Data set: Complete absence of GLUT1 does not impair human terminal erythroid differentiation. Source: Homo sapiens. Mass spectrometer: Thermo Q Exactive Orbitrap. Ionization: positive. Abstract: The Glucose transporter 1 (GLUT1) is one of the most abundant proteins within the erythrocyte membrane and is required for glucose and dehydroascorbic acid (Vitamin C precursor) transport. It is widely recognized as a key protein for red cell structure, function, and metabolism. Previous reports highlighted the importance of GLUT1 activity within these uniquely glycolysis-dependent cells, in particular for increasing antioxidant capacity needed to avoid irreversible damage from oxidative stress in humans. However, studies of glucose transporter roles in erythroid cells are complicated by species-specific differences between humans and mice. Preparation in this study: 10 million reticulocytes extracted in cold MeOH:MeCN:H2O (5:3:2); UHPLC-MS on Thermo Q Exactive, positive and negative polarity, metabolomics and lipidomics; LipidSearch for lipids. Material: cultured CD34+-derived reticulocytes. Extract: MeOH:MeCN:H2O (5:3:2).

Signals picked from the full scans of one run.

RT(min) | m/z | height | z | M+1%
0.71 | 147.1685 | 2.4e4 | - | -
0.72 | 173.0209 | 2.0e5 | - | -
0.72 | 262.9066 | 9.0e4 | - | -
0.72 | 189.0522 | 6.4e4 | - | -
0.72 | 294.8543 | 5.9e4 | - | -
0.72 | 127.9794 | 3.6e4 | - | -
0.72 | 313.0293 | 3.3e4 | - | -
0.72 | 350.9838 | 3.2e4 | - | -
0.72 | 372.1707 | 2.8e4 | - | -
0.72 | 398.8392 | 2.5e4 | - | -
0.72 | 303.0473 | 2.4e4 | - | -
0.72 | 208.9612 | 2.0e4 | - | -
0.72 | 371.1008 | 1.3e5 | - | -
0.72 | 234.0250 | 9.8e4 | - | -
0.72 | 249.9988 | 8.5e4 | - | -
0.72 | 293.0250 | 7.0e4 | - | -
0.72 | 120.9664 | 5.4e4 | - | -
0.72 | 231.9882 | 4.9e4 | - | -
0.72 | 133.9301 | 3.6e4 | - | -
0.72 | 228.2320 | 3.4e4 | - | -
0.72 | 253.0080 | 3.0e4 | - | -
0.72 | 373.0971 | 2.8e4 | - | -
0.72 | 133.1053 | 2.2e4 | - | -
0.73 | 284.1637 | 9.6e4 | - | -
0.73 | 586.1682 | 2.7e4 | - | -
0.73 | 227.1640 | 2.0e4 | - | -
0.73 | 379.2118 | 2.2e5 | 1 | 16
0.73 | 317.1962 | 8.7e4 | - | -
0.73 | 340.0804 | 3.6e4 | - | -
0.73 | 145.0971 | 2.6e4 | - | -
0.73 | 319.1934 | 2.3e4 | - | -
0.73 | 141.0025 | 2.0e4 | - | -
0.73 | 270.9663 | 1.9e4 | - | -
0.74 | 86.0607 | 5.7e4 | - | -
0.74 | 479.1992 | 2.5e4 | - | -
0.74 | 98.0606 | 2.0e4 | - | -
0.75 | 88.0764 | 8.5e4 | - | -
0.75 | 76.0765 | 4.6e4 | - | -
0.75 | 104.0710 | 3.6e4 | - | -
0.75 | 129.1024 | 3.1e4 | - | -
0.75 | 167.1430 | 2.8e4 | - | -
0.75 | 87.0924 | 2.3e4 | - | -
0.75 | 87.0560 | 2.1e4 | - | -
0.75 | 154.9416 | 1.6e4 | - | -
0.75 | 159.0131 | 6.8e4 | - | -
0.75 | 177.9576 | 2.1e4 | - | -
0.76 | 182.0290 | 9.0e4 | - | -
0.76 | 71.0612 | 4.0e4 | - | -
0.76 | 224.9483 | 2.7e4 | - | -
0.76 | 136.9311 | 2.6e4 | - | -
0.76 | 106.0867 | 2.0e4 | - | -
0.76 | 235.1691 | 1.6e4 | - | -
0.76 | 446.1199 | 1.4e4 | - | -
0.77 | 113.0713 | 1.5e5 | - | -
0.77 | 297.0821 | 7.3e4 | - | -
0.77 | 229.9067 | 4.6e4 | - | -
0.77 | 72.0452 | 3.0e4 | - | -
0.77 | 84.0563 | 2.6e4 | - | -
0.77 | 350.0577 | 2.3e4 | - | -
0.77 | 188.8801 | 1.9e4 | - | -
0.77 | 140.0818 | 1.4e5 | - | -
0.77 | 99.0558 | 7.8e4 | - | -
0.77 | 100.0398 | 6.3e4 | - | -
0.77 | 117.1025 | 5.8e4 | - | -
0.77 | 76.0226 | 4.0e4 | - | -
0.77 | 615.1524 | 3.4e4 | - | -
0.77 | 75.0561 | 2.8e4 | - | -
0.77 | 332.0775 | 2.3e4 | - | -
0.78 | 116.0168 | 2.8e4 | - | -
0.78 | 637.1583 | 2.8e4 | - | -
0.78 | 548.1848 | 2.6e4 | - | -
0.78 | 200.1029 | 1.7e5 | - | -
0.78 | 233.0588 | 1.4e5 | - | -
0.78 | 155.0814 | 7.3e4 | - | -
0.78 | 615.1765 | 4.5e4 | - | -
0.78 | 308.5820 | 3.2e4 | - | -
0.78 | 184.0795 | 2.8e4 | - | -
0.78 | 142.0321 | 2.5e4 | - | -
0.78 | 245.0588 | 2.4e4 | - | -
0.78 | 283.2628 | 2.3e4 | - | -
0.78 | 459.9870 | 2.2e4 | - | -
0.78 | 584.1452 | 2.0e4 | - | -
0.78 | 484.1160 | 1.7e4 | - | -
0.78 | 185.1536 | 1.7e4 | - | -
0.78 | 169.9772 | 1.5e4 | - | -
0.78 | 311.0985 | 1.5e4 | - | -
0.79 | 470.1435 | 1.8e5 | 1 | 18
0.79 | 223.0635 | 1.6e5 | - | -
0.79 | 193.9299 | 1.4e5 | - | -
0.79 | 372.5445 | 1.1e5 | 2 | 36
0.79 | 234.0971 | 9.7e4 | - | -
0.79 | 328.0746 | 9.4e4 | - | -
0.79 | 412.1380 | 7.2e4 | - | -
0.79 | 356.0758 | 6.9e4 | - | -
0.79 | 744.0818 | 6.7e4 | - | -
0.79 | 150.0583 | 5.9e4 | - | -
0.79 | 418.1251 | 4.9e4 | - | -
0.79 | 362.0100 | 4.7e4 | - | -
0.79 | 256.0808 | 4.6e4 | - | -
0.79 | 358.0467 | 4.0e4 | - | -
0.79 | 76.0227 | 3.9e4 | - | -
0.79 | 397.9874 | 3.6e4 | - | -
0.79 | 366.0966 | 3.5e4 | - | -
0.79 | 290.0801 | 3.3e4 | - | -
0.79 | 277.0317 | 3.3e4 | - | -
0.79 | 272.0527 | 3.2e4 | - | -
0.79 | 251.0691 | 2.7e4 | - | -
0.79 | 342.0729 | 2.4e4 | - | -
0.79 | 291.0639 | 2.3e4 | - | -
0.79 | 651.1417 | 2.2e4 | - | -
0.79 | 216.0867 | 2.2e4 | - | -
0.79 | 126.9871 | 2.2e4 | - | -
0.79 | 233.1130 | 1.8e4 | - | -
0.79 | 364.1168 | 1.6e4 | - | -
0.80 | 306.0928 | 1.8e5 | - | -
0.80 | 320.0907 | 1.3e5 | - | -
0.80 | 330.0583 | 7.6e4 | - | -
0.80 | 263.0877 | 6.6e4 | - | -
0.80 | 352.1167 | 5.0e4 | - | -
0.80 | 446.0835 | 4.7e4 | - | -
0.80 | 344.0492 | 4.3e4 | - | -
0.80 | 171.0263 | 4.2e4 | - | -
0.80 | 238.0708 | 3.2e4 | - | -
0.80 | 133.0318 | 2.6e4 | - | -
0.80 | 275.0953 | 2.6e4 | - | -
0.80 | 144.9821 | 2.6e4 | - | -
0.80 | 211.9405 | 2.3e4 | - | -
0.80 | 262.1283 | 2.3e4 | - | -
0.80 | 191.0482 | 2.1e4 | - | -
0.80 | 233.9819 | 2.1e4 | - | -
0.80 | 149.9609 | 1.5e4 | - | -
0.80 | 99.0141 | 3.4e4 | - | -
0.80 | 107.0707 | 1.8e4 | - | -
0.81 | 129.0523 | 4.8e4 | - | -
0.81 | 131.0340 | 3.2e4 | - | -
0.81 | 129.9346 | 2.7e4 | - | -
0.81 | 158.0923 | 2.4e4 | - | -
0.82 | 172.9770 | 2.5e5 | - | -
0.82 | 172.9563 | 1.6e5 | - | -
0.82 | 133.9269 | 1.2e5 | - | -
0.82 | 144.9974 | 6.2e4 | - | -
0.82 | 148.0967 | 6.1e4 | - | -
0.82 | 230.9899 | 5.9e4 | - | -
0.82 | 193.0342 | 5.5e4 | - | -
0.82 | 147.0287 | 5.2e4 | - | -
0.82 | 174.9533 | 4.8e4 | - | -
0.82 | 248.1490 | 4.4e4 | - | -
0.82 | 151.9374 | 3.4e4 | - | -
0.82 | 219.0473 | 3.4e4 | - | -
0.82 | 174.9914 | 3.0e4 | - | -
0.82 | 135.0028 | 2.4e4 | - | -
0.82 | 394.1276 | 2.2e4 | - | -
0.82 | 160.0967 | 2.0e4 | - | -
0.82 | 174.9567 | 1.7e4 | - | -
0.82 | 170.9816 | 1.7e4 | - | -
0.82 | 344.0905 | 1.9e5 | 1 | 14
0.82 | 136.0756 | 1.5e5 | - | -
0.82 | 410.1222 | 1.4e5 | 1 | 18
0.82 | 366.0403 | 1.1e5 | - | -
0.82 | 149.9403 | 9.6e4 | - | -
0.82 | 168.0134 | 7.9e4 | - | -
0.82 | 175.0236 | 7.8e4 | - | -
0.82 | 288.1185 | 6.0e4 | - | -
0.82 | 139.0025 | 5.9e4 | - | -
0.82 | 329.0377 | 4.0e4 | - | -
0.82 | 113.1158 | 2.9e4 | - | -
0.82 | 157.0132 | 2.9e4 | - | -
0.82 | 388.0220 | 2.5e4 | - | -
0.82 | 403.9963 | 1.6e4 | - | -
0.82 | 432.1044 | 1.6e4 | - | -
0.82 | 131.9506 | 1.4e4 | - | -
0.82 | 464.0180 | 1.4e4 | - | -
0.83 | 129.0183 | 8.4e4 | - | -
0.83 | 148.9325 | 2.5e4 | - | -
0.83 | 154.9817 | 2.4e4 | - | -
0.83 | 126.9555 | 2.4e4 | - | -
0.84 | 210.0606 | 1.2e5 | - | -
0.84 | 313.0638 | 7.7e4 | - | -
0.84 | 111.0081 | 4.7e4 | - | -
0.84 | 158.0448 | 3.7e4 | - | -
0.84 | 114.0553 | 3.0e4 | - | -
0.84 | 204.0630 | 2.0e4 | - | -
0.84 | 268.1037 | 1.4e4 | - | -
0.84 | 291.0818 | 1.2e5 | - | -
0.84 | 275.1062 | 7.6e4 | - | -
0.84 | 349.1172 | 7.2e4 | - | -
0.84 | 114.9718 | 5.4e4 | - | -
0.84 | 208.9820 | 4.8e4 | - | -
0.84 | 392.2871 | 3.9e4 | - | -
0.84 | 142.9666 | 3.3e4 | - | -
0.84 | 146.0811 | 2.6e4 | - | -
0.84 | 225.0602 | 2.0e4 | - | -
0.84 | 287.9795 | 1.9e4 | - | -
0.84 | 194.0845 | 1.8e4 | - | -
0.84 | 437.1327 | 1.8e4 | - | -
0.84 | 291.9506 | 1.8e4 | - | -
0.85 | 165.0546 | 1.4e5 | - | -
0.85 | 123.0442 | 9.0e4 | - | -
0.85 | 99.0138 | 2.8e4 | - | -
0.86 | 112.9716 | 2.0e4 | - | -
0.86 | 213.1231 | 3.1e4 | - | -
0.86 | 628.1938 | 1.9e4 | - | -
0.86 | 234.9562 | 1.7e4 | - | -
0.87 | 147.0439 | 3.5e4 | - | -
0.87 | 119.0493 | 1.8e4 | - | -
0.87 | 113.0964 | 1.8e4 | - | -
0.87 | 151.0241 | 1.7e4 | - | -
0.87 | 242.0656 | 1.5e4 | - | -
0.88 | 130.9819 | 5.2e4 | - | -
0.88 | 128.0707 | 2.4e4 | - | -
0.88 | 113.0237 | 1.7e4 | - | -
0.88 | 758.2203 | 1.5e4 | - | -
0.88 | 156.0420 | 1.5e4 | - | -
0.88 | 172.0604 | 1.3e4 | - | -
0.89 | 70.0134 | 1.9e5 | - | -
0.89 | 85.0767 | 1.1e5 | - | -
0.89 | 97.9693 | 6.8e4 | - | -
0.89 | 79.0220 | 5.6e4 | - | -
0.89 | 142.1106 | 5.4e4 | - | -
0.89 | 69.0456 | 5.3e4 | - | -
0.89 | 99.0141 | 5.1e4 | - | -
0.89 | 88.0844 | 4.7e4 | - | -
0.89 | 85.0893 | 4.1e4 | - | -
0.89 | 255.2316 | 3.4e4 | - | -
0.89 | 73.0292 | 3.2e4 | - | -
0.89 | 158.0811 | 3.1e4 | - | -
0.89 | 224.0625 | 2.5e4 | - | -
0.89 | 210.9325 | 2.3e4 | - | -
0.89 | 205.0858 | 2.0e4 | - | -
0.89 | 227.1639 | 1.9e4 | - | -
0.89 | 125.0235 | 1.8e4 | - | -
0.89 | 71.0500 | 1.8e4 | - | -
0.89 | 238.9274 | 1.8e4 | - | -
0.89 | 158.9767 | 1.5e4 | - | -
0.89 | 220.0636 | 1.3e4 | - | -
0.89 | 153.9977 | 1.1e5 | - | -
0.89 | 388.1144 | 9.7e4 | - | -
0.89 | 411.9724 | 6.1e4 | - | -
0.89 | 404.0886 | 3.7e4 | - | -
0.89 | 102.0135 | 3.5e4 | - | -
0.89 | 598.1308 | 2.9e4 | - | -
0.89 | 101.0238 | 2.6e4 | - | -
0.89 | 78.9996 | 2.5e4 | - | -
0.89 | 473.9727 | 2.5e4 | - | -
0.89 | 377.9957 | 2.3e4 | - | -
0.89 | 242.9822 | 1.9e4 | - | -
0.89 | 339.1033 | 1.9e4 | - | -
0.89 | 702.2124 | 1.8e4 | - | -
0.89 | 413.9691 | 1.7e4 | - | -
0.89 | 200.2007 | 1.5e4 | - | -
0.89 | 610.1834 | 1.5e4 | - | -
0.90 | 665.1276 | 1.6e5 | - | -
0.90 | 212.0551 | 1.5e5 | 1 | 12
0.90 | 582.1569 | 1.1e5 | 1 | 21
0.90 | 240.0499 | 8.0e4 | - | -
0.90 | 166.0498 | 4.4e4 | - | -
0.90 | 401.0606 | 3.5e4 | - | -
0.90 | 138.0185 | 3.5e4 | - | -
0.90 | 176.0342 | 3.4e4 | - | -
0.90 | 222.0394 | 3.3e4 | - | -
0.90 | 306.0701 | 3.1e4 | - | -
0.90 | 237.0905 | 2.4e4 | - | -
0.90 | 174.0397 | 2.2e4 | - | -
0.90 | 436.3416 | 2.1e4 | - | -
0.90 | 176.0376 | 2.0e4 | - | -
0.90 | 333.5699 | 1.9e4 | - | -
0.90 | 215.9115 | 1.7e4 | - | -
0.90 | 122.0603 | 1.4e4 | - | -
0.90 | 298.0814 | 1.4e4 | - | -
0.90 | 139.0502 | 1.4e4 | - | -
0.90 | 87.0089 | 1.4e4 | - | -
0.90 | 595.1355 | 1.3e4 | - | -
0.91 | 194.0447 | 1.9e5 | - | -
0.91 | 216.1592 | 3.6e4 | - | -
0.91 | 416.9989 | 2.4e4 | - | -
0.91 | 410.9644 | 2.0e4 | - | -
0.91 | 131.0815 | 1.9e4 | - | -
0.91 | 107.0859 | 1.5e4 | - | -
0.91 | 380.1117 | 3.9e4 | - | -
0.91 | 268.0448 | 2.4e4 | - | -
0.91 | 687.1097 | 2.3e4 | - | -
0.91 | 150.0266 | 2.0e4 | - | -
0.91 | 325.0843 | 1.9e4 | - | -
0.91 | 87.0923 | 1.8e4 | - | -
0.91 | 276.1437 | 1.8e4 | - | -
0.91 | 681.1005 | 1.7e4 | - | -
0.91 | 667.1334 | 1.7e4 | - | -
0.91 | 150.0549 | 1.5e4 | - | -
0.91 | 87.0560 | 1.2e4 | - | -
0.91 | 330.9977 | 1.2e4 | - | -
0.93 | 87.1004 | 2.4e4 | - | -
0.93 | 179.0926 | 1.4e4 | - | -
0.93 | 152.0706 | 1.2e4 | - | -
0.93 | 155.0814 | 1.2e4 | - | -
0.93 | 96.0449 | 1.4e4 | - | -
0.94 | 152.0342 | 1.7e4 | - | -
0.94 | 130.1227 | 1.2e4 | - | -
0.95 | 73.0656 | 1.6e5 | - | -
0.95 | 159.1379 | 2.5e4 | - | -
0.95 | 84.0563 | 1.8e4 | - | -
0.95 | 82.0658 | 1.2e4 | - | -
0.96 | 277.0738 | 4.6e4 | - | -
0.96 | 188.1154 | 3.5e4 | - | -
0.96 | 294.1541 | 3.0e4 | - | -
0.96 | 240.1225 | 2.7e4 | - | -
0.96 | 180.5154 | 2.6e4 | - | -
0.96 | 420.9931 | 2.0e4 | - | -
0.96 | 237.0863 | 2.0e4 | - | -
0.96 | 102.0999 | 1.5e4 | - | -
0.96 | 109.0288 | 1.4e4 | - | -
0.96 | 184.0606 | 1.3e4 | - | -
0.96 | 161.0960 | 1.1e4 | - | -
0.96 | 118.0687 | 1.1e4 | - | -
0.96 | 417.0215 | 1.3e4 | - | -
0.98 | 197.5068 | 5.9e4 | - | -
0.98 | 189.5206 | 5.6e4 | - | -
0.98 | 375.1140 | 5.4e4 | - | -
0.98 | 112.9562 | 3.4e4 | - | -
0.98 | 660.1721 | 3.4e4 | - | -
0.98 | 188.5015 | 3.2e4 | - | -
0.98 | 281.0506 | 2.9e4 | - | -
0.98 | 360.0236 | 2.6e4 | - | -
0.98 | 349.0365 | 2.0e4 | - | -
0.98 | 185.1535 | 1.6e4 | - | -
0.98 | 741.1941 | 1.6e4 | - | -
0.98 | 198.5068 | 1.5e4 | - | -
0.98 | 446.1195 | 1.4e4 | - | -
0.98 | 67.0551 | 1.3e4 | - | -
0.98 | 258.0605 | 2.3e5 | 1 | 12
0.98 | 375.9957 | 9.0e4 | - | -
0.98 | 185.0419 | 8.6e4 | - | -
0.98 | 230.1578 | 8.4e4 | - | -
0.98 | 404.1116 | 6.9e4 | - | -
0.98 | 209.0149 | 6.6e4 | - | -
0.98 | 155.9742 | 6.3e4 | - | -
0.98 | 666.1312 | 5.0e4 | - | -
0.98 | 374.9878 | 3.5e4 | - | -
0.98 | 392.0396 | 3.4e4 | - | -
0.98 | 103.0394 | 3.4e4 | - | -
0.98 | 91.5053 | 3.1e4 | - | -
0.98 | 251.1057 | 2.5e4 | - | -
0.98 | 156.0290 | 2.4e4 | - | -
0.98 | 697.0644 | 2.0e4 | - | -
0.98 | 195.0479 | 2.0e4 | - | -
0.98 | 78.9983 | 1.8e4 | - | -
0.98 | 172.0967 | 1.8e4 | - | -
0.98 | 285.9169 | 1.7e4 | - | -
0.98 | 384.0030 | 1.6e4 | - | -
0.98 | 416.0140 | 1.6e4 | - | -
0.98 | 397.9775 | 1.5e4 | - | -
0.98 | 195.1232 | 1.4e4 | - | -
0.98 | 227.2003 | 1.4e4 | - | -
0.98 | 112.0760 | 1.3e4 | - | -
0.98 | 151.1117 | 1.3e4 | - | -
0.98 | 234.9562 | 1.2e4 | - | -
0.99 | 189.0521 | 2.7e4 | - | -
0.99 | 233.0916 | 1.9e4 | - | -
1.00 | 391.2837 | 1.3e5 | - | -
1.00 | 351.0405 | 8.9e4 | - | -
1.00 | 233.1129 | 3.1e4 | - | -
1.00 | 519.1384 | 2.0e4 | - | -
1.00 | 135.0679 | 1.8e4 | - | -
1.00 | 159.0062 | 1.5e4 | - | -
1.01 | 247.2094 | 1.3e5 | - | -
1.01 | 162.0582 | 2.6e4 | - | -
1.01 | 201.0286 | 2.3e4 | - | -
1.01 | 137.0960 | 1.6e4 | - | -
1.01 | 210.1122 | 1.2e4 | - | -
1.01 | 83.0394 | 1.2e4 | - | -
1.01 | 99.0141 | 5.6e4 | - | -
1.02 | 90.0090 | 2.3e4 | - | -
1.02 | 133.0858 | 1.1e4 | - | -
1.03 | 262.1645 | 5.5e4 | - | -
1.03 | 89.0603 | 5.4e4 | - | -
1.03 | 99.5316 | 1.6e4 | - | -
1.04 | 221.0918 | 6.8e4 | - | -
1.04 | 203.0812 | 4.2e4 | - | -
1.04 | 196.1542 | 3.0e4 | - | -
1.04 | 175.0864 | 2.8e4 | - | -
1.04 | 184.1444 | 1.6e4 | - | -
1.04 | 194.9405 | 1.5e4 | - | -
1.04 | 606.0836 | 1.5e4 | - | -
1.04 | 399.3464 | 1.4e4 | - | -
1.04 | 142.0862 | 1.3e4 | - | -
1.04 | 162.0760 | 1.1e4 | - | -
1.04 | 87.0047 | 2.9e5 | - | -
1.04 | 168.1229 | 2.7e4 | - | -
1.04 | 174.0816 | 2.3e4 | - | -
1.04 | 93.0372 | 1.9e4 | - | -
1.04 | 189.9619 | 1.3e4 | - | -
1.05 | 151.0964 | 3.1e5 | 1 | 7
1.05 | 116.0529 | 1.3e5 | - | -
1.05 | 75.0269 | 6.9e4 | - | -
1.05 | 186.0759 | 4.4e4 | - | -
1.05 | 446.1198 | 1.3e4 | - | -
1.05 | 109.0227 | 1.2e4 | - | -
1.05 | 238.9273 | 1.2e4 | - | -
1.05 | 77.0019 | 9.9e3 | - | -
1.06 | 232.9798 | 2.6e4 | - | -
1.06 | 168.0655 | 2.2e4 | - | -
